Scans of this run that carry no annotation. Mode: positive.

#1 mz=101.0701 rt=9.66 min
strong (>30%): 101.0698
medium (5-30%): 88.0249 97.0274 98.0066

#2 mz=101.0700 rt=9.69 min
strong (>30%): 101.0689
medium (5-30%): 76.9312 98.0075

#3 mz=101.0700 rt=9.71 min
strong (>30%): 101.0698
medium (5-30%): 97.0083 98.0080
weak (<5%): 90.8834 94.9972

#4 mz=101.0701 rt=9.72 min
strong (>30%): 101.0694
medium (5-30%): 89.0003 98.0051

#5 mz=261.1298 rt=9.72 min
strong (>30%): 261.1319
medium (5-30%): 243.8817 244.1159

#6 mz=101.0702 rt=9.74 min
strong (>30%): 101.0716
medium (5-30%): 76.9328 98.0031

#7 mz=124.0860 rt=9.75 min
strong (>30%): 124.0863
medium (5-30%): 123.0891 124.0375
weak (<5%): 123.8771 123.9620

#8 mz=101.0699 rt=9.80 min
strong (>30%): 101.0704
medium (5-30%): 97.0287 98.0063

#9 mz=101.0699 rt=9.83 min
strong (>30%): 101.0701
medium (5-30%): 89.0006 98.0074

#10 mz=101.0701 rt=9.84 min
strong (>30%): 101.0701
medium (5-30%): 98.0071

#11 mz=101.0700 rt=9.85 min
strong (>30%): 101.0702
weak (<5%): 88.0209 94.9407 98.0063

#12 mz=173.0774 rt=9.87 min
strong (>30%): 173.0756
medium (5-30%): 130.0605 130.9524 152.0502 153.9744 161.9973

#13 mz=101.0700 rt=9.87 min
strong (>30%): 101.0701
medium (5-30%): 97.0074 98.0077

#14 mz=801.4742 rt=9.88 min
strong (>30%): 801.4747
medium (5-30%): 167.1157 184.0757 199.1309 200.1354 400.7378 405.2191 419.2371 420.2444 603.3522
weak (<5%): 143.0701 154.1330 202.9444 284.8158 350.8180 363.1284 384.8867 385.2458 388.9298 416.6991 453.9418 485.7129 510.8754 518.6583 518.8284 522.6402 560.8303 567.6469 580.5187 583.6399 602.3805 604.3557 674.7598 706.7890 779.4857 799.5113

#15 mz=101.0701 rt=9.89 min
strong (>30%): 101.0713
medium (5-30%): 79.5013 88.9995 98.0056

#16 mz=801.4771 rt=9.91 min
strong (>30%): 801.4701
medium (5-30%): 102.0930 125.0240 135.1174 144.0738 180.8714 181.1289 184.0771 186.1223 199.1334 220.1058 221.1132 226.9475 284.0027 284.8125 398.2782 405.2252 406.2281 419.2483 420.2390 573.6823 602.6404 638.7858 647.0432 658.5859 710.5244 754.9540 757.4890 780.4960 797.5004 797.5490 798.5270 798.5762
weak (<5%): 219.1769 405.1692 619.3702

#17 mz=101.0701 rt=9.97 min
strong (>30%): 101.0706
medium (5-30%): 88.0234
weak (<5%): 88.9997 98.0058

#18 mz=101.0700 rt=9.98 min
strong (>30%): 101.0699
medium (5-30%): 98.0041 99.0062

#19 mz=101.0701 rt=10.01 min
strong (>30%): 101.0699
medium (5-30%): 98.0061

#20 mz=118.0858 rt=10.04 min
strong (>30%): 118.0850
medium (5-30%): 116.9689 117.9457 117.9805

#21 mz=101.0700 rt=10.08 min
strong (>30%): 101.0696
medium (5-30%): 98.0049 99.0009

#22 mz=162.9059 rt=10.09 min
strong (>30%): 162.9085
medium (5-30%): 117.9738 118.9630 119.0164 123.0883 133.9713 136.9841 147.0764

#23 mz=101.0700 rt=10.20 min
strong (>30%): 101.0715
medium (5-30%): 98.0104

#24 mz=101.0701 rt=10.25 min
strong (>30%): 101.0701
medium (5-30%): 98.0057

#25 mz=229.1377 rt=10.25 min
strong (>30%): 229.1401
medium (5-30%): 88.0731 90.9747 120.9751 146.0779 182.8903 186.9785
weak (<5%): 181.9518 187.9804 206.9854 219.0597

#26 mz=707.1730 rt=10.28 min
strong (>30%): 707.1662
medium (5-30%): 167.0075 171.9980 184.0671 184.8852 224.8797 225.0443 226.0685 299.0580 310.9745 311.1408 314.7069 323.0674 342.7795 346.1003 352.8051 356.0696 407.7802 446.0900 458.6765 569.3338 602.7997 618.5128 630.6697 641.7590 651.7227 704.1274 705.5836
weak (<5%): 230.0643 246.8351 341.8878 360.7533 366.9847 453.9333 553.6936 658.7175

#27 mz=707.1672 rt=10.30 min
strong (>30%): 707.1711
medium (5-30%): 140.0727 184.0731 184.8889 209.0095 225.0558 244.8455 249.9622 252.9901 262.9031 282.1849 283.0091 286.8240 300.8079 302.8155 315.0923 338.8217 372.0886 388.7146 396.7626 414.7961 420.9964 425.0842 427.1252 446.1194 546.6317 571.7734 587.5944 606.6686 612.6357 642.2686 667.0564 669.0306 686.9240 705.4746 705.5941

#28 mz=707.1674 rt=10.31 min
strong (>30%): 707.1644
medium (5-30%): 125.0007 184.0701 185.8860 186.0793 216.1001 227.0963 287.0053 325.3144 344.7602 346.7862 355.0712 420.7213 421.0360 451.2901 518.6003 538.6183 539.0566 560.6567 574.8237 590.5875 625.6127 660.5597 660.8250 674.1436 701.0025 704.5750
weak (<5%): 169.0051 185.0710 260.8481 329.7756 342.7603 346.7623 359.0152 408.8002 448.0254

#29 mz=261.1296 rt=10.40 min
strong (>30%): 175.0962 184.8853 206.0043 242.2036 244.1159 256.8819

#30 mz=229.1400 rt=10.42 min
strong (>30%): 229.1401
medium (5-30%): 149.0703 163.9359 184.8863 186.9850

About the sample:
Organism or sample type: Mus musculus
MS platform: Bruker impact HD (Q-TOF)
Preparation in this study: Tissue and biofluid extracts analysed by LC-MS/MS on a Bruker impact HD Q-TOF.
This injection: time: embryonic day 17.5
Title: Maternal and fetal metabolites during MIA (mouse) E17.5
